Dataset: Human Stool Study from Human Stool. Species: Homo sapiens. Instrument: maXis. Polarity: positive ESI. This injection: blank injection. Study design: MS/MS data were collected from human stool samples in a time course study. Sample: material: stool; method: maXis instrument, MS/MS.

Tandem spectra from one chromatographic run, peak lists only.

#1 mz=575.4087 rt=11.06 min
575.4066 / 1.000
540.1526 / 0.104
503.7688 / 0.104
494.8191 / 0.098
410.1159 / 0.103
408.9654 / 0.107
405.7359 / 0.106
397.8905 / 0.101
382.9584 / 0.130
357.1818 / 0.098
349.7079 / 0.114
335.1755 / 0.116
299.0429 / 0.129
297.1656 / 0.099
289.8949 / 0.109
261.2208 / 0.116
246.8889 / 0.103
246.0495 / 0.109
237.1577 / 0.117
233.0615 / 0.096
223.1194 / 0.117
147.0862 / 0.130

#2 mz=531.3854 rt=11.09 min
531.3848 / 1.000
528.3088 / 0.064
449.7509 / 0.062
443.6801 / 0.083
415.7590 / 0.069
389.2705 / 0.058
344.0882 / 0.067
343.2191 / 0.060
333.0321 / 0.059
317.1846 / 0.064
316.8519 / 0.057
315.2970 / 0.109
251.0448 / 0.069
247.0171 / 0.076
243.0841 / 0.057
234.0732 / 0.059
219.9096 / 0.079
209.0119 / 0.080
201.9430 / 0.069
201.0570 / 0.070
194.9374 / 0.056
137.0960 / 0.059

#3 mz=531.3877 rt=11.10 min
531.3859 / 1.000
529.1046 / 0.098
487.2570 / 0.090
460.2835 / 0.105
396.8094 / 0.097
391.9029 / 0.090
371.2327 / 0.098
359.0255 / 0.095
349.1103 / 0.102
345.2177 / 0.129
335.1724 / 0.088
327.2430 / 0.146
284.9248 / 0.106
276.9093 / 0.108
202.0279 / 0.124
199.1480 / 0.090
158.9681 / 0.103
148.9267 / 0.103
133.0649 / 0.088
111.0418 / 0.088
107.0319 / 0.092
72.0278 / 0.105

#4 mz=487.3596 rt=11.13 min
487.3586 / 1.000
474.0578 / 0.047
429.0619 / 0.059
390.9203 / 0.053
347.6711 / 0.072
329.9025 / 0.050
327.9089 / 0.054
325.9394 / 0.058
316.0570 / 0.053
313.2081 / 0.059
285.1165 / 0.057
268.1354 / 0.054
264.9780 / 0.050
257.0809 / 0.054
247.9527 / 0.052
245.0721 / 0.051
217.1509 / 0.050
213.0463 / 0.050
202.9022 / 0.065
170.9370 / 0.059
136.0602 / 0.067
115.9974 / 0.052

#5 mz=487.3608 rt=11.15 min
487.3584 / 1.000
485.5744 / 0.069
443.0870 / 0.069
435.4299 / 0.080
429.0575 / 0.068
424.3765 / 0.068
423.2144 / 0.079
419.1797 / 0.073
401.1737 / 0.069
385.2231 / 0.075
363.9316 / 0.075
349.2075 / 0.068
345.1815 / 0.099
331.1856 / 0.068
326.0293 / 0.073
322.2074 / 0.080
309.8752 / 0.075
301.1754 / 0.115
196.0747 / 0.068
179.9247 / 0.068
145.1022 / 0.067
115.9610 / 0.070

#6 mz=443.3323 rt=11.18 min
443.3328 / 1.000
436.5042 / 0.055
377.2198 / 0.045
373.2001 / 0.044
370.0694 / 0.049
362.1963 / 0.047
344.1071 / 0.052
341.2327 / 0.061
339.2277 / 0.064
315.1562 / 0.042
304.9190 / 0.044
284.8545 / 0.042
262.1151 / 0.044
243.8473 / 0.049
236.9715 / 0.052
189.1230 / 0.047
185.0232 / 0.047
170.1010 / 0.051
158.9581 / 0.049
152.8848 / 0.043
150.0154 / 0.045
145.0134 / 0.042

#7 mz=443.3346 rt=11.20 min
443.3363 / 1.000
432.0141 / 0.065
397.1740 / 0.062
391.2226 / 0.055
387.8252 / 0.053
375.2073 / 0.053
360.2432 / 0.070
352.8268 / 0.103
346.2232 / 0.053
342.2034 / 0.060
321.7325 / 0.053
316.3855 / 0.058
307.0610 / 0.058
299.0315 / 0.070
238.8725 / 0.056
230.8973 / 0.064
212.9504 / 0.065
209.9530 / 0.058
201.0009 / 0.052
170.0181 / 0.065
143.0026 / 0.053
95.0917 / 0.091

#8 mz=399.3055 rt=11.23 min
399.3080 / 1.000
392.2576 / 0.114
391.9742 / 0.090
372.9701 / 0.108
363.3135 / 0.093
319.3271 / 0.090
314.0036 / 0.099
294.7249 / 0.091
266.8934 / 0.096
253.1630 / 0.097
243.0753 / 0.106
222.0642 / 0.106
204.0477 / 0.087
191.0113 / 0.090
168.0587 / 0.100
160.9913 / 0.099
158.1048 / 0.087
135.0420 / 0.091
134.9819 / 0.096
133.9700 / 0.091
126.9798 / 0.089
98.9881 / 0.089

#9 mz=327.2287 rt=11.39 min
327.2249 / 1.000
304.1975 / 0.122
263.0138 / 0.108
247.1112 / 0.099
245.0968 / 0.098
222.9536 / 0.112
219.9954 / 0.096
215.8142 / 0.108
215.1314 / 0.098
211.1124 / 0.112
206.9139 / 0.096
197.0191 / 0.112
191.0029 / 0.101
178.0735 / 0.096
174.2035 / 0.113
165.1089 / 0.101
158.9913 / 0.136
154.9291 / 0.112
132.9939 / 0.134
121.1046 / 0.108
109.0775 / 0.099
98.9861 / 0.092

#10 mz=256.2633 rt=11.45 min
256.2618 / 1.000
238.2620 / 0.107
233.9129 / 0.123
225.8871 / 0.107
212.1510 / 0.110
192.9119 / 0.097
191.9358 / 0.107
183.9168 / 0.097
179.0274 / 0.111
172.1661 / 0.094
159.1089 / 0.092
158.0101 / 0.111
144.1404 / 0.123
142.0821 / 0.108
132.0994 / 0.092
121.1013 / 0.123
119.0834 / 0.094
117.9587 / 0.216
117.0747 / 0.116
111.0798 / 0.099
102.0914 / 0.115
93.0695 / 0.113

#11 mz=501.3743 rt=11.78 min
501.3776 / 1.000
499.2963 / 0.116
483.2772 / 0.102
482.4429 / 0.093
462.0383 / 0.093
456.0929 / 0.093
418.9638 / 0.095
399.1375 / 0.095
384.8483 / 0.102
362.3820 / 0.119
347.2931 / 0.095
339.2866 / 0.095
301.1303 / 0.105
280.8864 / 0.092
266.0173 / 0.102
263.7656 / 0.110
237.0573 / 0.097
220.9577 / 0.103
212.9882 / 0.131
195.0238 / 0.100
157.0045 / 0.103
121.0106 / 0.102

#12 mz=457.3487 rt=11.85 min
457.3525 / 1.000
455.3509 / 0.134
390.8656 / 0.158
383.0882 / 0.158
367.1926 / 0.149
350.9109 / 0.119
350.2373 / 0.130
350.1778 / 0.136
341.8144 / 0.134
341.2291 / 0.132
327.8661 / 0.199
321.0026 / 0.119
284.1476 / 0.136
272.9154 / 0.123
239.1341 / 0.143
177.1572 / 0.125
175.9818 / 0.149
172.9468 / 0.166
171.0100 / 0.171
155.0185 / 0.125
133.0835 / 0.156
74.0836 / 0.156

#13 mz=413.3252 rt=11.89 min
413.3219 / 1.000
402.9156 / 0.106
395.3703 / 0.101
355.0825 / 0.114
331.2072 / 0.114
331.1242 / 0.126
318.7132 / 0.109
314.2259 / 0.102
275.0079 / 0.111
251.9124 / 0.092
210.9713 / 0.114
199.0334 / 0.102
192.9311 / 0.109
189.0359 / 0.099
186.1176 / 0.099
184.8965 / 0.096
158.1075 / 0.102
157.0670 / 0.104
156.9813 / 0.102
113.9726 / 0.109
107.0846 / 0.129
97.9676 / 0.097

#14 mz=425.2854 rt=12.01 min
425.2852 / 1.000
377.2500 / 0.092
357.2763 / 0.093
331.2138 / 0.308
324.3205 / 0.123
313.2081 / 0.208
311.1621 / 0.103
301.1425 / 0.122
295.1955 / 0.090
291.0744 / 0.098
284.1805 / 0.104
266.1760 / 0.092
258.2388 / 0.105
241.0651 / 0.090
217.8367 / 0.090
188.0094 / 0.104
177.9779 / 0.092
167.0555 / 0.155
149.0439 / 0.376
141.0883 / 0.110
133.0480 / 0.164
115.9758 / 0.089

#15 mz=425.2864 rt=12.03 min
425.2836 / 1.000
423.2920 / 0.095
337.1734 / 0.124
332.2154 / 0.095
331.2104 / 0.105
295.1908 / 0.160
189.0085 / 0.148
174.0279 / 0.106
171.9990 / 0.100
170.9974 / 0.092
169.0348 / 0.099
168.0568 / 0.121
167.0539 / 0.202
154.9936 / 0.124
151.0453 / 0.095
149.0822 / 0.132
149.0439 / 0.442
142.0014 / 0.106
141.9658 / 0.112
133.0497 / 0.153
121.1026 / 0.105
116.9735 / 0.095

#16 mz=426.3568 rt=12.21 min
424.4500 / 0.105
390.2642 / 0.107
345.9498 / 0.109
339.2123 / 0.107
261.0770 / 0.174
248.0027 / 0.112
239.0601 / 0.114
215.1112 / 0.104
189.0139 / 0.136
172.0198 / 0.104
168.0512 / 0.104
167.0569 / 0.271
165.9634 / 0.107
158.9733 / 0.114
150.0515 / 0.188
149.0450 / 1.000
139.1169 / 0.114
134.0436 / 0.123
133.0484 / 0.266
109.1084 / 0.112
95.0865 / 0.183
63.9244 / 0.116

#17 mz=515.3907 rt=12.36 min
515.3896 / 1.000
513.3671 / 0.152
501.0399 / 0.076
469.7534 / 0.085
449.4576 / 0.087
426.6978 / 0.085
417.2575 / 0.087
396.2327 / 0.104
383.8163 / 0.076
371.2759 / 0.087
348.7734 / 0.107
321.8189 / 0.096
298.9377 / 0.100
287.2085 / 0.088
277.2575 / 0.079
271.0765 / 0.094
263.0532 / 0.076
256.2724 / 0.093
249.0027 / 0.094
154.0080 / 0.100
134.0646 / 0.102
121.0152 / 0.076

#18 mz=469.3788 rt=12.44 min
469.3801 / 1.000
467.3591 / 0.239
466.5419 / 0.192
451.1659 / 0.110
425.3111 / 0.103
361.3126 / 0.120
329.1669 / 0.120
298.1340 / 0.117
288.1798 / 0.137
287.1744 / 0.593
284.2751 / 0.113
227.0979 / 0.113
226.2166 / 0.103
188.9433 / 0.107
185.0102 / 0.117
171.0283 / 0.117
171.0012 / 0.127
169.0299 / 0.108
142.0276 / 0.108
140.0753 / 0.156
130.0558 / 0.100
104.9781 / 0.210

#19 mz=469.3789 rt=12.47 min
469.3792 / 1.000
467.3623 / 0.130
444.3936 / 0.104
410.2624 / 0.084
359.1883 / 0.074
321.2493 / 0.095
315.0651 / 0.076
314.9628 / 0.071
305.1835 / 0.098
301.1997 / 0.080
289.1790 / 0.070
288.1801 / 0.106
287.1719 / 0.528
283.1291 / 0.081
269.7362 / 0.075
222.1474 / 0.075
212.2378 / 0.071
180.1541 / 0.109
144.0578 / 0.075
142.9838 / 0.084
141.0225 / 0.088
134.0300 / 0.075

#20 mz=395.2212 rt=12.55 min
313.1652 / 0.294
259.0855 / 0.346
229.0619 / 0.272
209.0823 / 0.227
201.0367 / 0.350
199.0294 / 0.333
199.0016 / 0.251
191.0014 / 0.382
189.0055 / 0.883
185.0094 / 0.403
181.0500 / 0.282
176.9876 / 0.321
174.9892 / 1.000
173.0116 / 0.599
170.9943 / 0.558
167.0336 / 0.282
160.9910 / 0.405
158.9959 / 0.644
157.0345 / 0.256
155.0341 / 0.258
131.0017 / 0.333
118.9793 / 0.258

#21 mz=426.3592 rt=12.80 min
387.2802 / 0.135
343.1871 / 0.091
338.9764 / 0.094
324.3202 / 0.119
272.0986 / 0.091
235.9026 / 0.091
227.0631 / 0.149
199.0233 / 0.124
195.0796 / 0.128
191.0024 / 0.176
190.0927 / 0.092
190.0121 / 0.094
189.0135 / 0.098
187.0003 / 0.094
176.9946 / 0.108
169.0533 / 0.151
168.0630 / 0.101
167.0555 / 0.629
151.0477 / 0.148
149.0453 / 1.000
135.1093 / 0.101
133.0496 / 0.310

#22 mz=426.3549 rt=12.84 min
361.2180 / 0.118
350.1072 / 0.116
303.1451 / 0.121
294.1352 / 0.120
283.8931 / 0.112
258.9842 / 0.114
233.1595 / 0.129
215.0357 / 0.118
212.0902 / 0.112
190.9948 / 0.156
185.0047 / 0.120
176.1427 / 0.112
170.9907 / 0.134
169.0471 / 0.127
167.0564 / 0.505
157.0147 / 0.125
151.0418 / 0.246
150.0478 / 0.219
149.0447 / 1.000
134.0472 / 0.130
133.0516 / 0.368
116.9865 / 0.123

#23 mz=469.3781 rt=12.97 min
469.3798 / 1.000
467.3698 / 0.159
452.4101 / 0.056
398.2807 / 0.054
327.2185 / 0.072
319.1534 / 0.056
306.9814 / 0.053
289.1958 / 0.057
288.1830 / 0.112
287.1732 / 0.670
285.1812 / 0.053
245.0847 / 0.086
225.1706 / 0.054
215.0385 / 0.054
208.1659 / 0.061
190.1197 / 0.060
174.9996 / 0.064
156.9773 / 0.053
143.0076 / 0.053
141.0934 / 0.070
121.0633 / 0.062
104.9701 / 0.132

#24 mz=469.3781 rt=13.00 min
469.3771 / 1.000
467.3548 / 0.106
407.1158 / 0.050
380.3192 / 0.046
340.8741 / 0.049
320.0879 / 0.049
305.1955 / 0.049
289.1721 / 0.049
288.1778 / 0.103
287.2250 / 0.064
287.1759 / 0.651
284.1408 / 0.053
274.0231 / 0.046
271.1090 / 0.047
211.0896 / 0.048
201.0153 / 0.051
188.9960 / 0.051
174.9823 / 0.051
163.0036 / 0.051
153.0214 / 0.048
132.9895 / 0.047
123.1300 / 0.049

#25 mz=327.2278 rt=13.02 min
327.2261 / 1.000
325.1960 / 0.190
322.0749 / 0.135
305.1863 / 0.131
302.1555 / 0.198
283.0190 / 0.137
277.0185 / 0.131
275.0092 / 0.265
261.8865 / 0.140
256.9532 / 0.142
256.2719 / 0.213
252.9636 / 0.158
251.9073 / 0.146
243.8867 / 0.190
239.1132 / 0.131
220.8639 / 0.302
215.8940 / 0.169
173.0458 / 0.129
172.1814 / 0.185
127.0357 / 0.144
108.0854 / 0.137
45.0327 / 0.165

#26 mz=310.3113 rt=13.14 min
310.3068 / 1.000
295.2339 / 0.077
293.0863 / 0.070
268.1587 / 0.071
268.1033 / 0.073
244.8641 / 0.074
227.9534 / 0.091
195.9386 / 0.097
194.9715 / 0.099
193.1025 / 0.071
181.0572 / 0.070
179.9404 / 0.084
177.0172 / 0.083
158.9561 / 0.075
154.0006 / 0.083
153.0205 / 0.177
143.9577 / 0.074
142.1203 / 0.131
139.0093 / 0.073
126.0946 / 0.077
122.9670 / 0.079
115.9655 / 0.087

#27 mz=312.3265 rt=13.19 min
312.3242 / 1.000
310.3166 / 0.273
263.0444 / 0.060
261.8196 / 0.068
230.1492 / 0.060
220.9866 / 0.095
195.9356 / 0.067
193.0415 / 0.059
192.9556 / 0.116
186.1942 / 0.071
179.9381 / 0.192
179.0060 / 0.060
174.9291 / 0.162
156.9130 / 0.061
149.0192 / 0.064
144.1365 / 0.059
142.0867 / 0.065
135.9143 / 0.064
135.1193 / 0.068
128.9722 / 0.083
116.1059 / 0.140
115.9596 / 0.092

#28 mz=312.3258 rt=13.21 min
312.3270 / 1.000
310.3119 / 0.117
259.0097 / 0.084
224.9867 / 0.132
208.9677 / 0.270
206.9849 / 0.080
206.9736 / 0.096
199.9392 / 0.101
198.9673 / 0.081
197.9456 / 0.201
189.1179 / 0.091
180.9529 / 0.132
177.9147 / 0.112
175.9291 / 0.099
174.9281 / 0.105
158.9161 / 0.079
156.9212 / 0.218
142.9600 / 0.084
139.0092 / 0.088
133.9264 / 0.083
116.1091 / 0.145
102.0923 / 0.164

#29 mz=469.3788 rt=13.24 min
469.3781 / 1.000
467.3593 / 0.062
399.2252 / 0.035
305.1815 / 0.034
288.1788 / 0.160
287.1739 / 0.596
184.8860 / 0.042
104.9718 / 0.105

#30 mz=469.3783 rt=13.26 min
469.3795 / 1.000
288.1757 / 0.069
287.1740 / 0.574
285.1628 / 0.025
176.9845 / 0.024
104.9709 / 0.093

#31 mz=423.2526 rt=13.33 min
361.2063 / 0.328
359.2061 / 0.340
341.1945 / 0.484
227.0580 / 0.287
199.0255 / 0.563
191.0150 / 0.372
189.0048 / 0.577
187.0070 / 0.340
185.0114 / 0.723
184.9843 / 0.375
181.0516 / 0.381
174.9904 / 1.000
174.0089 / 0.360
173.0111 / 0.585
170.9963 / 0.569
167.0545 / 0.506
160.9885 / 0.385
158.9940 / 0.698
155.0077 / 0.348
149.0433 / 0.708
147.0126 / 0.294
133.0515 / 0.445

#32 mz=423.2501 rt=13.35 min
421.2242 / 0.437
377.2289 / 0.279
359.2115 / 0.531
343.1970 / 0.324
213.0426 / 0.320
203.0226 / 0.355
199.0246 / 0.324
190.9996 / 0.515
189.0075 / 0.831
185.0115 / 0.382
181.0510 / 0.316
176.9915 / 0.296
174.9913 / 0.665
173.0114 / 0.647
170.9935 / 0.399
167.0538 / 0.502
158.9958 / 0.535
155.0753 / 0.261
155.0335 / 0.333
149.0431 / 1.000
146.9773 / 0.274
133.0505 / 0.305

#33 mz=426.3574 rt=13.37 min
343.1902 / 0.181
195.0677 / 0.185
191.0020 / 0.292
187.0090 / 0.204
185.0170 / 0.165
176.9873 / 0.304
174.9927 / 0.140
173.0210 / 0.239
172.9928 / 0.212
169.0582 / 0.177
169.0318 / 0.127
168.0560 / 0.199
167.0544 / 0.989
157.0167 / 0.136
149.0446 / 1.000
148.9949 / 0.139
133.0508 / 0.609
132.9938 / 0.261
130.9985 / 0.185
118.9694 / 0.289
116.9843 / 0.145
100.9609 / 0.132

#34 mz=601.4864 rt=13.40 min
601.4868 / 1.000
268.1018 / 0.169
267.0886 / 0.221
265.0703 / 0.159
247.0062 / 0.445
229.0019 / 0.733
216.9802 / 0.160
215.0191 / 0.172
214.9852 / 0.393
214.0062 / 0.181
213.0049 / 0.612
198.9904 / 0.271
198.9662 / 0.190
197.0100 / 0.828
196.9732 / 0.422
195.9959 / 0.186
194.9974 / 0.519
183.0002 / 0.183
180.9839 / 0.396
180.0017 / 0.164
179.0001 / 0.516
164.9859 / 0.193

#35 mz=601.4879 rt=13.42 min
601.4833 / 0.726
283.0869 / 0.336
281.1065 / 0.187
267.0867 / 0.225
265.0838 / 0.207
247.0092 / 0.190
232.9937 / 0.213
230.9931 / 0.213
230.9700 / 0.156
229.9957 / 0.159
229.0031 / 1.000
214.9840 / 0.328
213.0060 / 0.417
198.9887 / 0.543
198.9605 / 0.154
198.0098 / 0.276
197.0117 / 0.381
196.9729 / 0.171
194.9962 / 0.502
180.9834 / 0.250
180.0022 / 0.328
179.0025 / 0.423

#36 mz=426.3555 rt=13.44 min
426.3592 / 0.113
342.1948 / 0.100
202.0030 / 0.083
191.0099 / 0.176
190.0086 / 0.111
189.0277 / 0.094
189.0092 / 0.163
179.0027 / 0.090
177.9889 / 0.104
175.0026 / 0.085
173.0281 / 0.082
172.9892 / 0.150
171.0039 / 0.129
169.0298 / 0.127
167.0550 / 0.244
152.9970 / 0.123
150.0455 / 0.219
149.0451 / 1.000
147.0067 / 0.084
144.9953 / 0.096
133.0503 / 0.470
118.9693 / 0.129

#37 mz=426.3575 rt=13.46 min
378.2093 / 0.138
361.2094 / 0.174
343.1940 / 0.184
243.0692 / 0.150
239.1094 / 0.148
205.0194 / 0.273
186.0253 / 0.213
176.9855 / 0.307
174.9910 / 0.182
172.9965 / 0.253
168.0515 / 0.159
167.0553 / 0.568
160.9921 / 0.214
160.0101 / 0.253
158.9954 / 0.228
151.0427 / 0.236
150.0500 / 0.167
149.0774 / 0.138
149.0444 / 0.867
144.9896 / 0.135
143.0181 / 0.153
133.0485 / 1.000

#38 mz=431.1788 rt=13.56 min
431.1816 / 1.000
429.3682 / 0.057
428.9783 / 0.078
417.1628 / 0.056
416.1553 / 0.098
415.1798 / 0.058
415.1448 / 0.087
413.2299 / 0.066
374.1682 / 0.057
365.1908 / 0.073
336.9724 / 0.068
217.0422 / 0.056
213.0082 / 0.060
202.0759 / 0.078
181.9617 / 0.057
175.0070 / 0.066
172.0170 / 0.064
169.0566 / 0.074
169.0242 / 0.060
168.9182 / 0.075
152.0379 / 0.070
151.0287 / 0.079

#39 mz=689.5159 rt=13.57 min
689.5162 / 1.000
687.5158 / 0.066
687.4614 / 0.075
686.4373 / 0.051
529.0770 / 0.050
525.6899 / 0.050
503.2966 / 0.057
419.0161 / 0.048
404.1958 / 0.048
381.2764 / 0.052
355.2127 / 0.052
304.9605 / 0.048
299.8619 / 0.051
263.0298 / 0.053
237.0050 / 0.053
231.1569 / 0.051
223.0602 / 0.054
220.8865 / 0.052
174.9583 / 0.050
121.1001 / 0.055
105.0342 / 0.053
99.0790 / 0.051

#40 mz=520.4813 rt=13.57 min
499.4333 / 0.087
483.3972 / 0.080
482.2836 / 0.200
481.2849 / 1.000
425.1540 / 0.086
404.0964 / 0.096
403.3855 / 0.089
403.2219 / 0.111
370.2030 / 0.098
348.1768 / 0.209
347.1792 / 0.357
292.9866 / 0.078
291.1158 / 0.188
271.1083 / 0.079
269.8889 / 0.076
263.1232 / 0.121
235.0484 / 0.116
222.8940 / 0.080
190.0343 / 0.079
147.1201 / 0.118
145.9771 / 0.085
122.9974 / 0.085

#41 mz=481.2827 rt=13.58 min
481.2851 / 1.000
479.2719 / 0.077
466.4578 / 0.087
462.4238 / 0.138
461.4271 / 0.104
455.8463 / 0.100
422.3553 / 0.126
378.0850 / 0.078
361.2019 / 0.083
344.2323 / 0.106
329.2344 / 0.087
298.2870 / 0.083
294.0322 / 0.093
288.1752 / 0.089
269.0928 / 0.077
254.8607 / 0.091
252.7802 / 0.080
183.0520 / 0.078
180.1030 / 0.078
177.0007 / 0.092
141.1119 / 0.096
119.0874 / 0.087

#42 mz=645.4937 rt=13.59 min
645.4915 / 1.000
643.4370 / 0.090
641.4008 / 0.040
623.7262 / 0.053
611.4018 / 0.045
518.3645 / 0.046
496.3065 / 0.044
487.3184 / 0.039
469.3791 / 0.058
460.1811 / 0.045
409.2675 / 0.043
379.1409 / 0.039
332.4015 / 0.051
327.2224 / 0.046
271.1510 / 0.039
217.9539 / 0.041
209.0006 / 0.043
186.1469 / 0.050
174.0722 / 0.039
117.0916 / 0.039
115.0785 / 0.041
81.9229 / 0.043

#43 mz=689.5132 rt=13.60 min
689.5142 / 1.000
686.4208 / 0.178
599.2296 / 0.094
553.3672 / 0.105
513.8037 / 0.090
498.5676 / 0.088
497.7246 / 0.096
462.9997 / 0.093
405.0201 / 0.091
383.2469 / 0.090
356.8217 / 0.085
334.9250 / 0.088
311.1426 / 0.098
250.8371 / 0.087
236.0116 / 0.094
180.0043 / 0.088
173.1189 / 0.113
168.0282 / 0.087
158.9581 / 0.101
144.9822 / 0.110
137.0123 / 0.101
131.0775 / 0.096

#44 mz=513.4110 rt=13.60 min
513.4110 / 0.349
491.3240 / 0.057
472.3868 / 0.092
471.3939 / 0.129
470.3794 / 0.677
469.3748 / 1.000
467.2695 / 0.061
462.7428 / 0.073
389.4551 / 0.064
360.9036 / 0.062
336.8131 / 0.102
327.2321 / 0.090
312.1251 / 0.064
288.1752 / 0.146
287.1766 / 0.637
256.2581 / 0.089
238.9126 / 0.129
228.2198 / 0.061
220.8872 / 0.107
194.1280 / 0.062
121.0980 / 0.056
104.9687 / 0.156

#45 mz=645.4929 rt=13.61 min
645.4899 / 1.000
596.3192 / 0.046
584.0441 / 0.050
524.3243 / 0.048
453.8755 / 0.051
416.2585 / 0.050
313.7078 / 0.046
313.1729 / 0.056
302.7019 / 0.049
229.0054 / 0.067
214.9887 / 0.052
204.0902 / 0.051
202.1016 / 0.048
196.9690 / 0.046
196.0578 / 0.054
185.1126 / 0.051
177.1041 / 0.051
166.9890 / 0.050
164.9966 / 0.046
151.1107 / 0.051
99.0811 / 0.046
98.9842 / 0.051

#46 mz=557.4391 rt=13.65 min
557.4391 / 1.000
555.4663 / 0.014
555.4178 / 0.019
555.3706 / 0.020
540.5192 / 0.015
512.7777 / 0.014
492.8990 / 0.014
488.7726 / 0.016
480.1362 / 0.015
479.9577 / 0.014
442.7605 / 0.014
425.3761 / 0.014
395.4807 / 0.022
352.7861 / 0.014
305.7460 / 0.015
293.1403 / 0.015
268.0801 / 0.015
126.1033 / 0.014
125.0853 / 0.019
111.1048 / 0.019
111.0524 / 0.014
110.1076 / 0.014

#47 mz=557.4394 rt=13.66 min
557.4379 / 1.000
555.5761 / 0.027
555.3666 / 0.025
531.0364 / 0.014
519.1483 / 0.015
512.1160 / 0.019
456.4666 / 0.014
389.3340 / 0.018
381.2303 / 0.014
373.2272 / 0.014
302.2386 / 0.018
299.0677 / 0.020
273.0694 / 0.015
229.0676 / 0.015
215.0382 / 0.017
187.0323 / 0.016
175.1493 / 0.015
171.0539 / 0.017
167.9949 / 0.014
114.1060 / 0.016
114.0910 / 0.020
109.0748 / 0.027

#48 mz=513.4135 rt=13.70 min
513.4129 / 1.000
511.4419 / 0.012
511.3402 / 0.018
511.2259 / 0.011
510.5789 / 0.011
477.4786 / 0.011
471.8531 / 0.013
471.3870 / 0.032
470.3812 / 0.084
469.3777 / 0.162
455.8002 / 0.013
450.4688 / 0.012
355.0072 / 0.011
352.0509 / 0.013
307.1866 / 0.011
289.1888 / 0.011
288.1775 / 0.035
287.1763 / 0.076
283.2655 / 0.022
256.2541 / 0.016
184.8855 / 0.011
143.0645 / 0.013

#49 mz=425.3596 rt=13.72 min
425.3611 / 1.000
343.1963 / 0.030
341.2091 / 0.026
339.1757 / 0.036
315.1740 / 0.025
205.0180 / 0.029
199.0051 / 0.023
192.9944 / 0.026
184.9999 / 0.035
174.9909 / 0.035
170.9955 / 0.027
169.0542 / 0.034
168.0549 / 0.029
167.0544 / 0.080
159.9823 / 0.023
158.9965 / 0.031
150.0479 / 0.028
149.0433 / 0.199
142.0060 / 0.024
133.0480 / 0.047
125.0407 / 0.025
116.9691 / 0.023

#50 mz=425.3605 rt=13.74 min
425.3595 / 1.000
301.1216 / 0.013
275.1064 / 0.020
215.0412 / 0.015
207.0685 / 0.012
203.0245 / 0.020
195.0662 / 0.015
189.0085 / 0.013
185.0122 / 0.022
176.0106 / 0.019
174.9940 / 0.023
173.0120 / 0.017
169.0173 / 0.015
167.0583 / 0.014
167.0096 / 0.014
160.0010 / 0.018
158.9931 / 0.025
150.0466 / 0.029
149.0448 / 0.128
148.9716 / 0.013
142.9955 / 0.016
133.0492 / 0.042

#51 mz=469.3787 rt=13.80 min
469.3823 / 1.000
467.3508 / 0.040
289.1785 / 0.025
288.1776 / 0.103
287.1747 / 0.607
104.9698 / 0.036

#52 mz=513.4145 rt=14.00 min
513.4146 / 1.000
472.3758 / 0.086
471.3766 / 0.314
470.4756 / 0.082
470.3777 / 0.411
469.7571 / 0.080
469.3796 / 0.573
450.3044 / 0.101
442.8066 / 0.098
433.5073 / 0.086
423.1039 / 0.088
343.2157 / 0.091
327.2255 / 0.083
307.8490 / 0.086
289.1923 / 0.093
287.1721 / 0.482
256.9059 / 0.151
230.1490 / 0.103
223.9552 / 0.097
222.9034 / 0.080
186.0225 / 0.082
56.0764 / 0.079

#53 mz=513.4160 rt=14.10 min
513.4103 / 1.000
511.4120 / 0.339
510.4530 / 0.217
498.4260 / 0.151
495.4031 / 0.219
471.3847 / 0.342
470.3806 / 0.311
470.2136 / 0.167
469.3739 / 0.405
408.8056 / 0.256
404.4406 / 0.170
354.8118 / 0.154
288.1764 / 0.238
256.2613 / 0.277
248.7608 / 0.167
238.9141 / 0.165
220.8957 / 0.227
147.0745 / 0.151
144.0790 / 0.154
140.0491 / 0.165
131.0708 / 0.167
107.0526 / 0.154

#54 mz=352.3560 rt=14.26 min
352.3544 / 1.000
350.1884 / 0.055
333.2468 / 0.070
313.2115 / 0.070
307.1203 / 0.058
294.1657 / 0.057
284.2874 / 0.086
284.2075 / 0.058
284.1338 / 0.055
283.1295 / 0.057
281.2629 / 0.051
271.2789 / 0.081
271.1676 / 0.057
249.0116 / 0.058
236.1553 / 0.062
213.0752 / 0.064
174.8784 / 0.064
156.1317 / 0.062
148.9972 / 0.050
143.0620 / 0.061
142.1245 / 0.055
120.0896 / 0.060

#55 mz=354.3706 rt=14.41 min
354.3738 / 1.000
352.1587 / 0.066
341.2002 / 0.087
313.3590 / 0.102
312.3667 / 0.075
303.7847 / 0.074
285.2974 / 0.087
284.2844 / 0.066
269.2129 / 0.092
257.2049 / 0.073
247.1689 / 0.062
226.1645 / 0.079
215.1459 / 0.083
214.1005 / 0.081
196.9075 / 0.065
191.0056 / 0.073
173.1399 / 0.079
144.1362 / 0.069
143.0096 / 0.071
140.9939 / 0.061
138.1011 / 0.065
119.9850 / 0.069

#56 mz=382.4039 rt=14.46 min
382.4050 / 1.000
380.3728 / 0.117
367.2375 / 0.087
344.2103 / 0.086
341.3956 / 0.111
340.0336 / 0.108
332.9853 / 0.077
331.9777 / 0.087
323.9289 / 0.093
323.1210 / 0.077
315.0856 / 0.096
306.0481 / 0.083
291.1184 / 0.080
208.9863 / 0.077
194.9933 / 0.127
183.1946 / 0.089
176.9875 / 0.093
171.0928 / 0.098
167.9947 / 0.081
161.1307 / 0.080
125.0606 / 0.087
118.9790 / 0.093

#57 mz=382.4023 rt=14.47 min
382.4034 / 1.000
380.1630 / 0.115
368.3654 / 0.102
353.1736 / 0.094
340.3978 / 0.113
338.1555 / 0.099
330.9676 / 0.097
258.2098 / 0.092
235.0047 / 0.101
229.0010 / 0.122
218.0271 / 0.097
215.2157 / 0.097
198.9907 / 0.173
197.9854 / 0.099
197.0160 / 0.095
193.0354 / 0.110
178.0944 / 0.097
177.0005 / 0.108
165.9884 / 0.124
154.0641 / 0.095
127.0265 / 0.094
122.9687 / 0.111

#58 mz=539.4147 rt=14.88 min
537.3032 / 0.098
536.6053 / 0.154
536.3293 / 0.082
525.6343 / 0.091
525.4064 / 0.085
493.5197 / 0.090
491.2343 / 0.083
342.3346 / 0.091
311.2946 / 0.144
308.9544 / 0.080
293.1393 / 0.090
285.2834 / 0.114
284.2740 / 0.080
266.2856 / 0.098
264.2590 / 0.098
256.2661 / 0.107
177.1538 / 0.099
177.0136 / 0.091
176.0115 / 0.154
175.0587 / 0.091
175.0142 / 1.000
95.0507 / 0.095

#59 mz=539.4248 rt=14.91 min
537.6008 / 0.098
537.3329 / 0.087
537.2526 / 0.157
536.6204 / 0.083
536.3391 / 0.145
481.2678 / 0.090
353.1323 / 0.090
323.1944 / 0.086
311.2894 / 0.173
284.2963 / 0.149
274.2689 / 0.086
262.9681 / 0.099
258.2862 / 0.090
256.3062 / 0.112
254.0866 / 0.081
229.1964 / 0.080
193.0301 / 0.086
183.2104 / 0.080
176.0204 / 0.155
175.0149 / 1.000
140.1170 / 0.087
80.9309 / 0.089

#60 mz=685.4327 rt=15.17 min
685.4360 / 1.000
683.7313 / 0.065
683.5962 / 0.114
683.4548 / 0.079
683.4170 / 0.083
683.3779 / 0.112
680.7201 / 0.083
646.0223 / 0.102
641.5598 / 0.106
629.3677 / 0.098
624.5995 / 0.089
621.1913 / 0.077
617.5554 / 0.079
574.8751 / 0.100
571.7196 / 0.085
497.2940 / 0.091
496.1599 / 0.067
440.9961 / 0.096
417.1299 / 0.091
384.3368 / 0.081
341.1998 / 0.065
281.1090 / 0.110
